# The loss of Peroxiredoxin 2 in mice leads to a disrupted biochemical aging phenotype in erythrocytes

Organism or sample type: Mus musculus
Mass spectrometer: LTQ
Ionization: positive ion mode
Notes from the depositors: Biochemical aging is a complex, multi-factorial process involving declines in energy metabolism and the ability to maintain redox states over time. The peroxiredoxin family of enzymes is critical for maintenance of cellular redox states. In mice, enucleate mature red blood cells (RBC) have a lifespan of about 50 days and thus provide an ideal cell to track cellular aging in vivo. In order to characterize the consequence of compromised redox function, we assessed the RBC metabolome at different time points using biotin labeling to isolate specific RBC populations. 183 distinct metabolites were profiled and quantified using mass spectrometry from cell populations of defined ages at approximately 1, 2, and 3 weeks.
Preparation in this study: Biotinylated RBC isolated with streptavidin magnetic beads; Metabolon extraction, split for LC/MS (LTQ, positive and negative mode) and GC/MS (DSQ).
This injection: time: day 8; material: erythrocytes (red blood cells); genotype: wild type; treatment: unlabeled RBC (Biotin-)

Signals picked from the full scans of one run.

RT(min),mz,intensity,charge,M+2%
6.05,671.1,1.3e4,-,-
6.05,870.4,1.2e4,-,-
6.05,633.2,1.1e4,-,-
6.05,475.5,1.0e4,-,-
6.06,364.4,7.4e4,1,-
6.06,873.7,3.0e4,-,-
6.06,791.7,2.9e4,-,-
6.06,983.9,2.7e4,-,-
6.06,545.4,2.0e4,-,-
6.06,606.4,1.4e4,-,-
6.07,662.5,3.9e4,-,-
6.07,872.4,2.9e4,-,-
6.07,857.1,2.5e4,-,-
6.07,880.4,1.9e4,-,-
6.07,544.2,1.9e4,-,-
6.07,389.3,1.8e4,-,-
6.07,763.9,1.7e4,-,-
6.07,640.0,1.5e4,-,-
6.07,661.1,1.4e4,-,-
6.07,631.8,1.3e4,-,-
6.07,563.4,1.2e4,-,-
6.07,204.2,7.9e4,-,-
6.07,873.4,4.8e4,-,-
6.07,848.0,4.3e4,1,-
6.07,836.7,4.2e4,-,-
6.07,722.8,4.0e4,-,-
6.07,361.9,3.8e4,-,-
6.07,661.8,3.6e4,-,-
6.07,381.3,2.9e4,-,-
6.07,297.1,2.9e4,-,-
6.07,444.2,2.9e4,-,-
6.07,133.1,2.4e4,-,-
6.07,903.4,2.4e4,-,-
6.07,823.2,2.0e4,-,-
6.07,892.8,1.9e4,-,-
6.07,423.1,1.9e4,-,-
6.07,915.4,1.8e4,-,-
6.07,753.5,1.7e4,-,-
6.07,766.4,1.6e4,-,-
6.07,244.2,1.5e4,-,-
6.07,414.5,1.5e4,-,-
6.07,674.0,1.4e4,-,-
6.07,339.4,1.3e4,-,-
6.07,686.3,1.2e4,-,-
6.07,899.6,1.1e4,-,-
6.07,465.0,1.1e4,-,-
6.07,350.2,9.5e3,-,-
6.08,446.2,5.1e4,-,-
6.08,521.7,4.8e4,1,-
6.08,872.7,3.8e4,-,-
6.08,877.6,3.4e4,-,-
6.08,846.3,3.1e4,-,-
6.08,258.1,2.9e4,-,-
6.08,491.3,2.8e4,-,-
6.08,717.5,2.1e4,-,-
6.08,792.5,1.9e4,-,-
6.08,464.1,1.8e4,-,-
6.08,622.7,1.6e4,-,-
6.08,866.8,1.5e4,-,-
6.08,561.2,1.4e4,-,-
6.08,247.1,1.3e4,-,-
6.08,938.5,1.3e4,-,-
6.08,143.2,9.7e3,-,-
6.09,727.4,4.6e4,-,-
6.09,160.3,3.3e4,-,-
6.09,702.4,3.1e4,-,-
6.09,463.3,2.7e4,-,-
6.09,821.4,2.6e4,-,-
6.09,215.1,2.3e4,-,-
6.09,882.0,2.1e4,-,-
6.09,404.3,1.7e4,-,-
6.09,659.2,1.3e4,-,-
6.09,817.9,6.0e4,-,-
6.09,130.2,5.4e4,-,-
6.09,490.2,3.7e4,-,-
6.09,832.5,3.4e4,-,-
6.09,833.4,3.4e4,-,-
6.09,258.3,3.0e4,-,-
6.09,729.7,2.9e4,-,-
6.09,504.4,2.8e4,-,-
6.09,460.1,2.7e4,-,-
6.09,861.2,2.7e4,-,-
6.09,725.8,2.6e4,-,-
6.09,368.2,2.5e4,-,-
6.09,799.4,2.1e4,-,-
6.09,855.6,2.0e4,-,-
6.09,732.4,1.9e4,-,-
6.09,774.5,1.9e4,-,-
6.09,162.0,1.7e4,-,-
6.09,759.7,1.6e4,-,-
6.09,282.2,1.6e4,-,-
6.09,309.1,1.5e4,-,-
6.09,678.3,9.5e3,-,-
6.10,843.3,7.8e4,-,-
6.10,468.0,7.8e4,1,-
6.10,833.8,7.1e4,-,-
6.10,424.4,5.6e4,-,-
6.10,323.6,4.2e4,-,-
6.10,849.0,3.9e4,1,-
6.10,432.3,3.7e4,-,-
6.10,842.4,3.5e4,-,-
6.10,803.4,3.3e4,-,-
6.10,522.0,3.0e4,-,-
6.10,243.2,2.3e4,-,-
6.10,448.2,2.2e4,-,-
6.10,344.3,2.0e4,-,-
6.10,672.5,1.9e4,-,-
6.10,823.6,1.5e4,-,-
6.10,265.2,1.5e4,-,-
6.10,293.3,1.4e4,-,-
6.11,431.4,6.9e4,-,-
6.11,652.3,4.3e4,-,-
6.11,335.0,3.6e4,-,-
6.11,328.2,3.5e4,-,-
6.11,423.3,3.0e4,-,-
6.11,317.3,2.9e4,-,-
6.11,524.3,2.5e4,-,-
6.11,475.1,2.4e4,-,-
6.11,533.5,2.2e4,-,-
6.11,903.7,2.1e4,-,-
6.11,303.2,2.0e4,-,-
6.11,768.3,2.0e4,-,-
6.11,231.1,1.9e4,-,-
6.11,357.3,1.9e4,-,-
6.11,887.0,1.8e4,-,-
6.11,386.4,1.8e4,-,-
6.11,132.2,1.5e4,-,-
6.11,338.9,1.4e4,-,-
6.11,342.4,1.3e4,-,-
6.11,105.1,1.2e4,-,-
6.11,934.2,9.9e3,-,-
6.11,681.3,7.3e4,1,-
6.11,831.4,5.9e4,-,-
6.11,360.3,4.6e4,-,-
6.11,841.6,4.0e4,-,-
6.11,703.7,3.9e4,1,-
6.11,447.3,3.8e4,-,-
6.11,720.6,3.6e4,-,-
6.11,385.3,3.5e4,-,-
6.11,268.2,3.4e4,-,-
6.11,384.3,3.3e4,-,-
6.11,653.4,3.2e4,-,-
6.11,367.3,3.0e4,-,-
6.11,226.2,2.8e4,-,-
6.11,798.4,2.6e4,-,-
6.11,844.8,2.4e4,-,-
6.11,346.1,2.2e4,-,-
6.11,716.3,2.1e4,-,-
6.11,342.0,1.9e4,-,-
6.11,752.5,1.9e4,-,-
6.11,578.9,1.9e4,-,-
6.11,851.3,1.9e4,-,-
6.11,519.0,1.8e4,-,-
6.11,253.2,1.8e4,-,-
6.11,438.6,1.6e4,-,-
6.11,889.5,1.6e4,-,-
6.11,457.1,1.5e4,-,-
6.11,921.5,1.5e4,-,-
6.11,348.2,1.5e4,-,-
6.11,471.3,1.2e4,-,-
6.12,304.6,4.5e4,-,-
6.12,622.2,4.2e4,-,-
6.12,399.2,3.5e4,-,-
6.12,303.7,3.3e4,-,-
6.12,218.1,3.1e4,-,-
6.12,255.2,3.1e4,-,-
6.12,538.2,2.9e4,1,-
6.12,839.3,2.5e4,-,-
6.12,692.9,2.4e4,-,-
6.12,540.5,2.3e4,-,-
6.12,221.0,2.2e4,-,-
6.12,721.1,2.2e4,-,-
6.12,660.3,1.9e4,-,-
6.12,645.3,1.8e4,-,-
6.12,287.0,1.8e4,-,-
6.12,743.5,1.8e4,-,-
6.12,624.6,1.7e4,-,-
6.12,787.0,1.4e4,-,-
6.12,288.1,1.4e4,-,-
6.13,809.3,3.3e4,-,-
6.13,496.1,3.2e4,-,-
6.13,458.1,2.6e4,-,-
6.13,320.6,2.4e4,-,-
6.13,610.0,2.3e4,-,-
6.13,334.0,2.2e4,-,-
6.13,343.2,2.0e4,-,-
6.13,691.5,1.9e4,-,-
6.13,250.1,1.9e4,-,-
6.13,247.2,1.8e4,-,-
6.13,261.1,1.7e4,-,-
6.13,480.2,4.5e4,-,-
6.13,308.1,3.7e4,-,-
6.13,361.5,3.7e4,-,-
6.13,400.2,3.5e4,-,-
6.13,352.4,2.5e4,-,-
6.13,387.3,2.3e4,-,-
6.13,717.2,2.1e4,-,-
6.13,632.6,2.1e4,-,-
6.13,536.2,2.0e4,-,-
6.13,656.5,2.0e4,-,-
